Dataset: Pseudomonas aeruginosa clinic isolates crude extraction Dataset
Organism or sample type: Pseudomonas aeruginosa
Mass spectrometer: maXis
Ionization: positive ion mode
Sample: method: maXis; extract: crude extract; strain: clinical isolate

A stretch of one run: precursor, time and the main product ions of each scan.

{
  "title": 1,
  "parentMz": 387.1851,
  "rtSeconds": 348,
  "MZ": [175.010, 275.060, 331.121, 288.187, 332.122, 231.072, 193.021, 209.076, 227.046, 286.179, 181.018, 213.883, 101.051, 350.859],
  "I": [1000, 432, 303, 256, 222, 219, 206, 206, 198, 181, 163, 163, 153, 153]
}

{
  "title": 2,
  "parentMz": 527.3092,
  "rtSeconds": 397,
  "MZ": [527.308, 381.252, 357.181, 211.125, 358.184, 260.155, 187.054, 242.145, 525.296, 382.256, 300.234, 270.176, 169.042, 286.172],
  "I": [1000, 645, 430, 390, 173, 140, 107, 100, 93, 89, 83, 80, 69, 64]
}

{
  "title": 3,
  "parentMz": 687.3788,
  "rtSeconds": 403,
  "MZ": [687.379, 307.151, 309.161, 541.322, 395.269, 315.096, 308.155, 310.170, 396.265, 503.240, 288.189, 129.052, 333.105, 539.224],
  "I": [1000, 320, 264, 171, 170, 111, 105, 103, 94, 75, 62, 56, 55, 55]
}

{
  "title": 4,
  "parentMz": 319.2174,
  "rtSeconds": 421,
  "MZ": [317.221, 175.057, 209.072, 198.127, 158.056, 126.879, 98.971, 243.052, 264.046, 206.853, 319.222, 56.060, 260.907, 299.906],
  "I": [1000, 360, 238, 179, 161, 156, 149, 143, 140, 138, 136, 134, 134, 134]
}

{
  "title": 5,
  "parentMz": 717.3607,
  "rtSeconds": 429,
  "MZ": [715.376, 717.360, 381.251, 714.402, 545.243, 527.307, 357.106, 391.163, 263.037, 373.146, 409.165, 421.279, 503.232, 569.329],
  "I": [1000, 495, 344, 311, 288, 259, 208, 194, 189, 186, 176, 173, 159, 158]
}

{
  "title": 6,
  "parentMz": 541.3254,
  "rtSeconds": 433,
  "MZ": [541.322, 395.266, 371.197, 411.203, 523.319, 211.128, 539.348, 357.182, 284.161, 396.276, 225.139, 413.206, 266.139, 425.215],
  "I": [1000, 480, 267, 186, 185, 169, 168, 156, 153, 138, 126, 126, 119, 117]
}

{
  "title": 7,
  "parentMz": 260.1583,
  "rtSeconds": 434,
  "MZ": [260.158, 175.059, 176.064, 186.051, 200.922, 216.924, 234.947, 188.066, 147.064, 189.070, 236.943, 146.057, 198.917, 202.077],
  "I": [1000, 792, 218, 203, 191, 179, 141, 131, 128, 117, 112, 109, 101, 89]
}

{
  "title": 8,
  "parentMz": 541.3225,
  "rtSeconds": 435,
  "MZ": [541.324, 523.320, 395.266, 539.350, 211.122, 371.198, 538.334, 357.180, 260.157, 411.204, 342.125, 358.184, 258.141, 225.144],
  "I": [1000, 848, 743, 691, 529, 404, 392, 386, 384, 297, 294, 289, 267, 249]
}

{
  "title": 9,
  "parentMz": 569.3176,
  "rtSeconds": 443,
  "MZ": [569.317, 399.192, 284.157, 286.173, 211.051, 400.192, 381.256, 211.128, 553.336, 229.063, 363.239, 227.084, 288.189, 382.258],
  "I": [1000, 390, 194, 186, 163, 147, 113, 107, 107, 99, 86, 83, 81, 80]
}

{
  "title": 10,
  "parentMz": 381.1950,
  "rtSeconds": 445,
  "MZ": [339.222, 211.123, 312.833, 229.789, 345.155, 190.025, 324.153, 185.082, 283.885, 343.185, 166.065, 76.062, 245.094, 309.171],
  "I": [1000, 956, 811, 800, 800, 766, 766, 755, 755, 755, 744, 722, 722, 722]
}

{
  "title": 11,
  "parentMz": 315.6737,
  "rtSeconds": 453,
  "MZ": [175.055, 255.120, 227.086, 269.703, 198.958, 202.941, 135.112, 221.095, 245.102, 312.917, 116.048, 202.081, 299.882, 253.019],
  "I": [1000, 772, 671, 604, 597, 584, 564, 544, 530, 483, 463, 450, 436, 430]
}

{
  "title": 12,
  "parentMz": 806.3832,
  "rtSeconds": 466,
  "MZ": [806.381, 785.414, 789.450, 765.249, 353.261, 667.540, 429.330, 476.981, 582.357, 613.118, 383.273, 636.374, 415.192, 484.574],
  "I": [1000, 85, 69, 68, 64, 64, 63, 61, 58, 58, 57, 56, 54, 54]
}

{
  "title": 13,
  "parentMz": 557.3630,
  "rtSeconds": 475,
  "MZ": [539.350, 540.356, 541.358, 260.159, 413.212, 555.342, 301.089, 557.361, 286.178, 181.156, 171.058, 537.347, 270.166, 554.351],
  "I": [1000, 375, 146, 135, 117, 106, 68, 59, 50, 50, 47, 47, 42, 40]
}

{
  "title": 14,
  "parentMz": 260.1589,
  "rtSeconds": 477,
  "MZ": [175.059, 260.162, 186.050, 188.063, 176.056, 147.061, 218.935, 159.066, 200.919, 146.056, 131.048, 146.917, 173.925, 234.946],
  "I": [1000, 946, 341, 257, 201, 173, 133, 128, 126, 113, 80, 78, 76, 75]
}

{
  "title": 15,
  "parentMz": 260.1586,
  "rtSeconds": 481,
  "MZ": [175.057, 260.158, 188.069, 147.062, 186.049, 159.064, 176.062, 161.042, 200.923, 146.060, 234.933, 162.049, 134.939, 194.901],
  "I": [1000, 568, 281, 152, 143, 142, 127, 122, 116, 114, 105, 100, 90, 84]
}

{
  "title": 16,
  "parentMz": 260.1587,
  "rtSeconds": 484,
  "MZ": [260.159, 175.059, 186.051, 147.066, 252.945, 258.137, 188.063, 176.062, 200.063, 76.972, 189.072, 174.048, 142.097, 184.076],
  "I": [1000, 819, 235, 168, 154, 150, 148, 144, 142, 122, 122, 117, 111, 107]
}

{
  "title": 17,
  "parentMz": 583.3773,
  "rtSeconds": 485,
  "MZ": [565.365, 566.372, 583.377, 286.172, 567.381, 563.354, 581.351, 302.160, 413.206, 439.231, 441.241, 411.197, 581.863, 424.300],
  "I": [1000, 372, 354, 176, 173, 126, 126, 110, 108, 105, 104, 95, 95, 91]
}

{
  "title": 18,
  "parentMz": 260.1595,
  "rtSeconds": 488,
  "MZ": [175.058, 260.158, 188.066, 176.062, 146.058, 198.910, 147.064, 186.050, 236.940, 187.060, 133.048, 165.016, 200.097, 208.883],
  "I": [1000, 806, 295, 277, 245, 209, 185, 152, 134, 104, 102, 102, 102, 102]
}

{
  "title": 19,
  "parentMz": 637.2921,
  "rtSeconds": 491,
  "MZ": [581.232, 637.287, 582.231, 525.172, 393.074, 526.170, 583.231, 337.017, 423.333, 301.006, 374.304, 634.379, 336.205, 429.206],
  "I": [1000, 478, 456, 350, 262, 222, 189, 139, 126, 120, 118, 118, 114, 109]
}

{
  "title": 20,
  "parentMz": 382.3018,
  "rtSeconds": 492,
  "MZ": [382.303, 295.186, 374.893, 158.094, 278.100, 242.163, 179.139, 241.101, 213.229, 151.871, 186.103, 249.897, 187.141, 322.875],
  "I": [1000, 262, 174, 161, 161, 154, 152, 143, 141, 134, 134, 134, 130, 130]
}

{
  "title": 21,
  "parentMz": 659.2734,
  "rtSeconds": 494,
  "MZ": [659.274, 391.341, 289.127, 639.291, 101.105, 432.302, 410.827, 510.568, 564.520, 338.917, 503.991, 494.140, 562.834, 328.212],
  "I": [1000, 60, 53, 51, 50, 49, 47, 47, 47, 46, 45, 44, 44, 43]
}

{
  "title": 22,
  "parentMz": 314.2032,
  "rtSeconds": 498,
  "MZ": [175.058, 314.202, 174.048, 295.190, 186.048, 184.070, 146.053, 189.071, 188.067, 176.063, 200.060, 198.085, 214.110, 59.057],
  "I": [1000, 555, 190, 180, 152, 151, 148, 115, 111, 110, 99, 88, 86, 83]
}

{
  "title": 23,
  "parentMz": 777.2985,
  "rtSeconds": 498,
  "MZ": [463.077, 421.031, 422.035, 465.065, 423.036, 515.073, 464.071, 553.235, 296.191, 405.994, 171.038, 405.004, 598.543, 669.963],
  "I": [1000, 910, 648, 245, 230, 230, 222, 214, 191, 186, 176, 176, 168, 168]
}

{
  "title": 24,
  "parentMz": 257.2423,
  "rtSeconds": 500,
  "MZ": [175.058, 188.065, 186.049, 147.065, 162.051, 134.939, 198.926, 197.062, 240.155, 130.930, 176.060, 248.942, 234.951, 159.063],
  "I": [1000, 343, 321, 242, 188, 161, 133, 107, 100, 98, 98, 98, 96, 95]
}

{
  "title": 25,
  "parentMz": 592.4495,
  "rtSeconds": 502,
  "MZ": [313.200, 331.208, 295.188, 339.066, 314.198, 451.187, 340.071, 466.212, 449.206, 332.210, 322.065, 589.358, 434.191, 577.360],
  "I": [1000, 760, 691, 501, 230, 197, 187, 171, 166, 157, 130, 119, 111, 102]
}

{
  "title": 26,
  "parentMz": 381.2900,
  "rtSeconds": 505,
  "MZ": [295.186, 313.199, 331.209, 314.199, 315.203, 332.212, 315.240, 333.242, 360.242, 231.124, 340.104, 97.100, 112.026, 211.154],
  "I": [1000, 993, 954, 302, 237, 212, 207, 194, 194, 171, 161, 157, 157, 157]
}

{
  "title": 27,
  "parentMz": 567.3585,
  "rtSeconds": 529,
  "MZ": [277.173, 327.153, 279.184, 567.350, 278.179, 329.163, 314.204, 328.156, 286.172, 226.945, 239.758, 492.161, 182.103, 288.186],
  "I": [1000, 701, 232, 205, 149, 137, 130, 114, 113, 103, 85, 84, 79, 78]
}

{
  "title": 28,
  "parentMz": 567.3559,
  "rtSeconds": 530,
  "MZ": [277.169, 327.153, 278.176, 279.190, 314.202, 286.176, 289.212, 329.149, 288.193, 226.947, 565.326, 565.359, 312.166, 389.988],
  "I": [1000, 739, 237, 178, 160, 96, 91, 87, 86, 84, 83, 79, 75, 70]
}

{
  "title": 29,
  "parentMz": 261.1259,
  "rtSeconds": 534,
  "MZ": [175.058, 188.063, 147.064, 146.056, 176.062, 46.026, 159.078, 158.064, 242.132, 128.905, 155.124, 188.190, 152.952, 162.051],
  "I": [1000, 352, 293, 282, 178, 140, 130, 114, 114, 107, 107, 107, 104, 102]
}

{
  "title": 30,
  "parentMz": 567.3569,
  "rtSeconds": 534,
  "MZ": [277.171, 327.153, 279.183, 328.154, 287.179, 329.168, 313.173, 286.169, 278.173, 272.192, 226.949, 158.961, 201.255, 390.869],
  "I": [1000, 567, 233, 221, 158, 158, 157, 125, 119, 76, 72, 65, 59, 52]
}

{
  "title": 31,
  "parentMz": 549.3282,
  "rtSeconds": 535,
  "MZ": [549.332, 489.307, 281.137, 491.327, 258.139, 437.218, 185.076, 305.179, 53.018, 270.180, 264.748, 304.186, 462.720, 329.283],
  "I": [1000, 253, 195, 195, 175, 175, 170, 168, 165, 165, 163, 163, 160, 158]
}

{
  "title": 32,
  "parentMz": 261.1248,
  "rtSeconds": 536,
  "MZ": [175.058, 188.063, 176.063, 47.963, 142.078, 116.142, 146.057, 190.099, 98.013, 118.069, 212.915, 126.998, 149.165, 120.070],
  "I": [1000, 202, 143, 100, 100, 97, 89, 89, 88, 83, 83, 82, 81, 79]
}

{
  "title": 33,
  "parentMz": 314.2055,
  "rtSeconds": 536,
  "MZ": [175.058, 314.205, 146.057, 188.067, 276.725, 126.069, 189.076, 157.844, 174.054, 101.105, 172.070, 149.104, 162.052, 170.199],
  "I": [1000, 848, 378, 253, 247, 235, 226, 223, 216, 201, 201, 192, 192, 192]
}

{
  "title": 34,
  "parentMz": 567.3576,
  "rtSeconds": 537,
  "MZ": [277.170, 327.153, 286.173, 279.185, 226.946, 329.169, 278.173, 280.186, 567.356, 314.199, 49.991, 470.699, 322.868, 532.327],
  "I": [1000, 576, 403, 261, 221, 203, 169, 159, 138, 120, 110, 105, 99, 93]
}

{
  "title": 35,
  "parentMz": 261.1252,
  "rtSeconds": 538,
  "MZ": [175.058, 188.065, 176.065, 189.075, 146.058, 130.058, 246.213, 144.080, 143.070, 261.122, 171.924, 118.062, 160.874, 132.077],
  "I": [1000, 535, 511, 213, 209, 179, 159, 151, 131, 131, 125, 123, 123, 115]
}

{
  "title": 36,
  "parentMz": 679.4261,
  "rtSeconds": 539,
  "MZ": [679.426, 677.410, 422.197, 404.809, 546.835, 585.472, 348.263, 365.239, 506.343, 226.945, 355.055, 491.182, 293.892, 594.710],
  "I": [1000, 249, 204, 185, 175, 175, 167, 164, 161, 148, 148, 148, 146, 143]
}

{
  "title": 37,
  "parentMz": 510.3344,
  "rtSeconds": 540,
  "MZ": [510.332, 508.314, 507.308, 318.281, 166.093, 371.189, 210.109, 203.128, 345.758, 292.924, 144.069, 259.172, 348.430, 479.740],
  "I": [1000, 228, 188, 146, 139, 139, 135, 131, 131, 129, 123, 121, 121, 120]
}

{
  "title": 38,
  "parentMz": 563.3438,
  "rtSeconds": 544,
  "MZ": [563.346, 277.173, 197.076, 561.381, 179.065, 560.376, 391.199, 451.220, 239.083, 503.327, 286.169, 327.152, 240.090, 448.255],
  "I": [1000, 524, 508, 417, 407, 377, 316, 305, 232, 205, 198, 187, 180, 168]
}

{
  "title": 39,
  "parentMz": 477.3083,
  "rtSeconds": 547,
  "MZ": [477.307, 365.182, 366.185, 153.050, 365.775, 308.168, 171.057, 233.024, 116.911, 171.023, 368.195, 254.068, 322.361, 359.020],
  "I": [1000, 970, 395, 275, 172, 155, 152, 152, 147, 147, 145, 142, 140, 140]
}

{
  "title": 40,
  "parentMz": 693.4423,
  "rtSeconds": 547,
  "MZ": [693.441, 505.330, 120.963, 506.345, 437.190, 676.015, 690.363, 464.947, 314.259, 483.358, 655.905, 444.844, 353.072, 438.220],
  "I": [1000, 197, 109, 99, 90, 84, 81, 79, 77, 76, 76, 75, 74, 74]
}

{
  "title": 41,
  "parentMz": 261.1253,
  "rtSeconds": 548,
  "MZ": [175.059, 176.063, 147.062, 189.072, 188.063, 159.065, 82.027, 144.033, 248.131, 131.071, 130.060, 160.194, 133.050, 187.051],
  "I": [1000, 253, 229, 186, 167, 153, 128, 124, 117, 110, 107, 105, 100, 100]
}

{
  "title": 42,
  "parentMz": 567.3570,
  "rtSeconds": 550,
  "MZ": [277.171, 279.185, 327.151, 278.179, 286.170, 158.959, 226.946, 329.169, 288.188, 328.148, 436.714, 260.159, 280.217, 244.166],
  "I": [1000, 353, 344, 306, 300, 245, 191, 175, 151, 141, 117, 113, 105, 104]
}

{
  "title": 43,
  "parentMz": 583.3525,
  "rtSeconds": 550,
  "MZ": [583.354, 174.936, 279.116, 282.139, 242.981, 522.332, 522.343, 97.098, 520.355, 175.094, 201.064, 226.946, 496.930, 221.972],
  "I": [1000, 163, 163, 152, 129, 127, 108, 98, 95, 93, 93, 92, 92, 89]
}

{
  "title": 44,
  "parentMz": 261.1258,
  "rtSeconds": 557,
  "MZ": [175.059, 188.066, 176.062, 261.123, 146.052, 130.063, 202.080, 122.949, 133.051, 259.175, 248.116, 234.112, 130.875, 151.805],
  "I": [1000, 307, 240, 168, 131, 129, 124, 122, 118, 116, 114, 112, 110, 110]
}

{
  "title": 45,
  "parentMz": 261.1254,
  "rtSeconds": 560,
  "MZ": [175.058, 176.062, 188.064, 147.063, 202.080, 233.101, 168.896, 159.066, 134.057, 76.095, 247.125, 248.124, 177.068, 201.078],
  "I": [1000, 233, 197, 176, 160, 148, 114, 106, 101, 96, 96, 96, 93, 93]
}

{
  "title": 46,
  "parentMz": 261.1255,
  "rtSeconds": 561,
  "MZ": [175.058, 147.063, 159.063, 189.073, 261.126, 88.991, 169.155, 187.057, 183.941, 190.088, 136.043, 174.897, 146.055, 231.896],
  "I": [1000, 269, 207, 207, 140, 132, 114, 114, 110, 107, 105, 105, 102, 99]
}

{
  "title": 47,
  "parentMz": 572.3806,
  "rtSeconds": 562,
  "MZ": [572.379, 248.123, 460.250, 512.354, 513.363, 392.849, 286.167, 266.132, 249.123, 461.261, 279.182, 261.155, 287.176, 288.184],
  "I": [1000, 415, 236, 220, 135, 117, 116, 111, 107, 102, 101, 94, 92, 88]
}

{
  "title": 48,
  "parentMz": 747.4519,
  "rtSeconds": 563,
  "MZ": [747.452, 745.473, 744.443, 576.492, 595.870, 729.442, 479.766, 146.017, 194.993, 496.808, 159.942, 164.003, 573.478, 265.172],
  "I": [1000, 247, 131, 121, 101, 100, 88, 82, 82, 81, 78, 77, 76, 73]
}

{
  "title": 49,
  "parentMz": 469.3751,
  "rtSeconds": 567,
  "MZ": [469.376, 282.232, 129.986, 467.343, 251.175, 257.117, 457.234, 418.795, 254.239, 267.057, 464.077, 274.098, 158.960, 293.912],
  "I": [1000, 65, 51, 46, 45, 42, 41, 40, 39, 38, 37, 36, 35, 35]
}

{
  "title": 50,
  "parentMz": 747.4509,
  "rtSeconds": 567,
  "MZ": [747.454, 745.435, 605.493, 195.004, 363.155, 307.208, 676.436, 230.224, 388.078, 384.836, 696.114, 499.300, 244.154, 510.945],
  "I": [1000, 138, 121, 119, 112, 110, 110, 109, 109, 105, 105, 103, 102, 100]
}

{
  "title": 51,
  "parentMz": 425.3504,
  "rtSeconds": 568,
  "MZ": [425.349, 240.918, 260.156, 286.182, 244.866, 410.299, 184.889, 297.236, 320.852, 383.133, 195.137, 314.206, 231.157, 232.902],
  "I": [1000, 116, 113, 98, 73, 69, 67, 66, 65, 65, 63, 62, 60, 58]
}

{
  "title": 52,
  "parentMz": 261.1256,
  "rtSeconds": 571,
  "MZ": [175.059, 176.060, 261.124, 188.071, 248.129, 88.078, 187.059, 231.106, 236.782, 130.060, 174.121, 215.156, 226.790, 189.076],
  "I": [1000, 353, 251, 194, 174, 121, 113, 113, 113, 108, 106, 106, 106, 101]
}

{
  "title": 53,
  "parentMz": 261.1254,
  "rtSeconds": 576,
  "MZ": [175.058, 176.064, 188.065, 189.069, 147.064, 93.068, 258.139, 123.110, 159.073, 48.989, 200.095, 234.106, 216.088, 244.170],
  "I": [1000, 353, 353, 277, 212, 152, 143, 139, 139, 125, 123, 123, 121, 119]
}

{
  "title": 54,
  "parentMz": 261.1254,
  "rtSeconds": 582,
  "MZ": [175.059, 188.066, 189.074, 261.126, 248.120, 176.068, 146.052, 159.064, 137.143, 174.054, 247.144, 187.047, 119.069, 192.065],
  "I": [1000, 218, 192, 191, 152, 140, 139, 127, 101, 101, 88, 86, 83, 81]
}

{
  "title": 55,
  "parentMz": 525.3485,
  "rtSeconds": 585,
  "MZ": [285.143, 313.174, 525.351, 286.147, 314.178, 235.158, 287.139, 263.191, 523.390, 261.164, 315.185, 268.118, 345.825, 432.840],
  "I": [1000, 752, 349, 259, 218, 193, 111, 85, 84, 73, 70, 68, 67, 66]
}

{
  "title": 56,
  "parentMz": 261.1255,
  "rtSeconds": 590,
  "MZ": [175.058, 147.062, 176.057, 133.046, 188.061, 146.056, 174.831, 246.113, 200.106, 204.138, 219.973, 150.124, 217.168, 131.057],
  "I": [1000, 267, 262, 227, 227, 213, 183, 162, 145, 141, 141, 138, 138, 133]
}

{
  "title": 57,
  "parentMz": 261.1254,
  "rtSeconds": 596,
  "MZ": [175.058, 188.068, 159.058, 261.124, 248.122, 146.055, 173.081, 187.141, 249.132, 169.080, 116.924, 118.054, 186.057, 147.059],
  "I": [1000, 181, 173, 170, 133, 113, 108, 108, 108, 106, 101, 101, 101, 99]
}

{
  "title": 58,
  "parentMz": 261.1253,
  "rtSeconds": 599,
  "MZ": [175.059, 176.058, 188.063, 146.053, 56.017, 182.044, 158.056, 247.123, 105.071, 187.056, 205.887, 96.894, 218.969, 246.029],
  "I": [1000, 243, 224, 194, 168, 154, 150, 150, 147, 147, 145, 140, 140, 138]
}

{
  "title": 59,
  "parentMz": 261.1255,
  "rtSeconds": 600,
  "MZ": [175.058, 176.061, 186.088, 159.061, 261.126, 133.048, 65.007, 98.909, 144.043, 73.969, 82.873, 162.047, 230.085, 255.182],
  "I": [1000, 669, 303, 290, 287, 215, 172, 162, 162, 151, 149, 149, 146, 144]
}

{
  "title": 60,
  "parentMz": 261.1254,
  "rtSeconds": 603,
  "MZ": [175.059, 261.126, 146.055, 232.105, 245.109, 147.063, 188.066, 172.075, 186.103, 130.055, 66.076, 159.066, 105.028, 215.177],
  "I": [1000, 256, 178, 149, 146, 144, 122, 110, 110, 109, 104, 104, 102, 102]
}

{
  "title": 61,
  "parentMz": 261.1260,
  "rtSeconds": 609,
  "MZ": [175.058, 261.122, 147.062, 188.063, 248.136, 219.097, 145.045, 247.122, 146.062, 103.044, 159.063, 158.096, 176.064, 258.136],
  "I": [1000, 509, 243, 209, 194, 132, 110, 106, 104, 101, 99, 97, 97, 93]
}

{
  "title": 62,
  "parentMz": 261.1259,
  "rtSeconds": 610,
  "MZ": [175.059, 188.066, 261.128, 187.054, 248.122, 147.060, 146.060, 105.915, 200.106, 125.030, 173.081, 176.067, 144.081, 230.094],
  "I": [1000, 322, 318, 233, 202, 174, 167, 140, 140, 130, 126, 126, 122, 120]
}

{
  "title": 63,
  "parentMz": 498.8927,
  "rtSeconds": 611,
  "MZ": [158.960, 226.946, 90.973, 496.400, 336.151, 363.079, 88.866, 284.334, 310.266, 441.394, 496.308, 497.297, 97.062, 398.273],
  "I": [1000, 474, 179, 114, 98, 95, 89, 89, 88, 85, 85, 85, 84, 84]
}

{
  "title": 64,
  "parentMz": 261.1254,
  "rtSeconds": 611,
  "MZ": [175.060, 147.065, 261.126, 176.065, 188.066, 130.062, 76.076, 146.060, 201.072, 108.127, 187.056, 248.130, 189.076, 247.137],
  "I": [1000, 229, 211, 165, 158, 139, 119, 115, 103, 101, 95, 95, 92, 92]
}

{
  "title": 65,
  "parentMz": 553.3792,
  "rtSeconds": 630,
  "MZ": [313.174, 553.377, 314.177, 263.191, 315.174],
  "I": [1000, 207, 151, 59, 43]
}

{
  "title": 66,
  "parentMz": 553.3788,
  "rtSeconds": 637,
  "MZ": [313.175, 314.175, 553.378, 315.171, 263.191],
  "I": [1000, 196, 122, 77, 63]
}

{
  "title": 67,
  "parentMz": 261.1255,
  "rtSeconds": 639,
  "MZ": [175.057, 261.129, 177.068, 159.073, 147.062, 176.065, 157.839, 188.083, 187.057, 146.040, 218.204, 61.080, 186.076, 203.091],
  "I": [1000, 264, 232, 225, 223, 205, 178, 166, 164, 152, 149, 147, 139, 137]
}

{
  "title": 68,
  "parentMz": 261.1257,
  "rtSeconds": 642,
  "MZ": [175.060, 261.126, 247.125, 189.079, 188.065, 223.005, 245.115, 159.078, 175.026, 163.130, 176.065, 245.252, 186.095, 104.049],
  "I": [1000, 487, 351, 336, 224, 189, 181, 169, 165, 155, 155, 155, 153, 146]
}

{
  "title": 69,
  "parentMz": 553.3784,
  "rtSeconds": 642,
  "MZ": [313.173, 314.176, 553.372, 315.169, 272.163, 551.349, 263.196, 260.163, 158.960, 262.787, 312.173, 181.018, 161.011, 289.205],
  "I": [1000, 343, 274, 129, 104, 91, 72, 64, 57, 51, 47, 42, 42, 40]
}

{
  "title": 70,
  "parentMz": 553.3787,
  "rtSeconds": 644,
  "MZ": [313.173, 553.380, 314.177, 315.183, 263.189, 551.359, 550.611, 312.161, 551.412, 489.244, 213.162, 550.576, 226.949, 272.160],
  "I": [1000, 267, 141, 101, 83, 70, 63, 60, 58, 50, 49, 48, 47, 44]
}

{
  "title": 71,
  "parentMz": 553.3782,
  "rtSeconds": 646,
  "MZ": [313.173, 314.175, 553.375, 270.172, 551.356, 315.173, 166.203, 263.191, 267.090, 287.840, 548.571, 312.179, 271.057, 226.946],
  "I": [1000, 195, 169, 126, 106, 77, 72, 64, 62, 60, 60, 59, 57, 56]
}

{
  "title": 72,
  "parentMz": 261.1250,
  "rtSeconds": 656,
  "MZ": [175.059, 176.063, 261.124, 188.068, 189.074, 245.109, 108.077, 146.053, 46.007, 123.088, 248.125, 189.187, 47.015, 97.946],
  "I": [1000, 472, 421, 326, 326, 233, 199, 188, 180, 180, 180, 174, 171, 171]
}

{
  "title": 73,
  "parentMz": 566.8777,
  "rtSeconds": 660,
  "MZ": [226.947, 158.960, 270.180, 564.603, 271.178, 390.880, 159.965, 219.873, 312.077, 533.310],
  "I": [1000, 332, 151, 65, 52, 47, 43, 41, 41, 41]
}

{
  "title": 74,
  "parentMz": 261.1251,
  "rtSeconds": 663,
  "MZ": [175.058, 188.064, 261.127, 147.068, 176.059, 133.885, 176.080, 249.128, 162.171, 234.106, 134.056, 244.257, 248.123, 186.089],
  "I": [1000, 313, 256, 221, 162, 148, 146, 138, 126, 124, 122, 116, 106, 105]
}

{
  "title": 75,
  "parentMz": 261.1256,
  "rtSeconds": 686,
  "MZ": [175.058, 147.064, 248.122, 247.117, 172.071, 188.064, 246.116, 206.087, 174.051, 105.039, 189.070, 178.115, 187.070, 234.100],
  "I": [1000, 394, 300, 245, 151, 147, 147, 142, 138, 133, 133, 131, 131, 131]
}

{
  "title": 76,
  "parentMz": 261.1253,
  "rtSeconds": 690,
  "MZ": [175.059, 248.128, 188.067, 261.127, 176.060, 245.112, 147.064, 65.985, 174.920, 130.063, 226.284, 174.049, 231.091, 119.065],
  "I": [1000, 293, 244, 227, 188, 186, 181, 171, 169, 151, 151, 147, 144, 142]
}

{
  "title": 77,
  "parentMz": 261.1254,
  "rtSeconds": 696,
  "MZ": [175.058, 164.207, 176.064, 188.066, 146.050, 76.098, 189.065, 251.033, 130.060, 147.064, 186.089, 213.217, 214.116, 128.928],
  "I": [1000, 161, 153, 143, 137, 135, 112, 110, 108, 104, 102, 102, 100, 98]
}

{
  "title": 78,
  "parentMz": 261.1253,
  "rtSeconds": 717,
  "MZ": [175.058, 261.125, 188.066, 230.097, 176.032, 211.123, 130.060, 156.813, 187.057, 146.057, 177.060, 147.056, 184.092, 189.072],
  "I": [1000, 510, 395, 141, 128, 128, 124, 124, 124, 119, 119, 113, 108, 108]
}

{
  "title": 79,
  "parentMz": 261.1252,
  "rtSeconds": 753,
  "MZ": [175.057, 176.062, 247.120, 165.156, 227.963, 98.039, 159.920, 230.090, 80.972, 189.071, 246.110, 159.063, 261.126, 259.111],
  "I": [1000, 312, 222, 199, 197, 177, 177, 177, 174, 166, 160, 157, 157, 155]
}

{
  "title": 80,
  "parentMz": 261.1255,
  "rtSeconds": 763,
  "MZ": [175.057, 261.123, 146.055, 259.185, 176.067, 246.123, 215.194, 237.187, 259.118, 247.127, 248.125, 189.067, 167.825, 210.107],
  "I": [1000, 257, 220, 189, 187, 181, 179, 161, 158, 156, 153, 150, 148, 145]
}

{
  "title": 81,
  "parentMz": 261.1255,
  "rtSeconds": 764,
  "MZ": [175.054, 261.126, 176.065, 159.067, 188.071, 189.071, 244.099, 147.065, 120.083, 174.918, 246.113, 249.136, 245.117, 187.133],
  "I": [1000, 659, 495, 460, 438, 354, 318, 301, 283, 265, 257, 252, 243, 239]
}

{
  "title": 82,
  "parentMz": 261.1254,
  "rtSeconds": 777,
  "MZ": [175.058, 188.067, 261.124, 248.126, 147.065, 247.125, 184.965, 234.112, 176.054, 127.029, 243.086, 204.099, 253.830, 191.107],
  "I": [1000, 207, 194, 184, 156, 156, 151, 132, 127, 123, 123, 119, 119, 117]
}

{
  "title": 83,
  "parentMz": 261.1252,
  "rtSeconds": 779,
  "MZ": [175.060, 261.123, 147.068, 126.894, 246.150, 110.074, 133.051, 237.002, 161.008, 259.102, 176.062, 247.121, 248.157, 169.966],
  "I": [1000, 371, 322, 207, 201, 184, 184, 172, 167, 164, 161, 158, 158, 155]
}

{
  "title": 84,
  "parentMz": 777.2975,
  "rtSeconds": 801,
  "MZ": [421.031, 422.029, 463.075, 439.046, 464.080, 405.000, 517.081, 457.067, 424.022, 423.033, 515.071, 626.433, 369.037, 271.260],
  "I": [1000, 658, 577, 244, 242, 224, 224, 212, 203, 190, 159, 136, 130, 127]
}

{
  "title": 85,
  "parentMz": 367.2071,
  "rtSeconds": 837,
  "MZ": [339.208, 321.202, 357.220, 305.855, 307.851, 287.838, 323.865, 301.068, 277.898, 359.252, 340.230, 326.876, 325.195, 193.936],
  "I": [1000, 781, 385, 274, 259, 249, 236, 206, 189, 174, 172, 169, 164, 162]
}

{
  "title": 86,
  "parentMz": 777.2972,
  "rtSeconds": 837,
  "MZ": [421.033, 463.075, 422.033, 439.043, 423.028, 465.078, 345.013, 515.073, 407.010, 464.088, 405.007, 339.205, 347.714, 514.955],
  "I": [1000, 891, 486, 364, 265, 255, 184, 166, 159, 157, 152, 144, 136, 121]
}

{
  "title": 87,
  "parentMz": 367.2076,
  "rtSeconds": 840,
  "MZ": [339.210, 321.203, 315.846, 357.218, 322.206, 323.861, 305.861, 340.216, 204.938, 323.221, 175.940, 228.889, 213.999, 295.230],
  "I": [1000, 333, 315, 228, 189, 188, 151, 146, 134, 134, 132, 129, 127, 122]
}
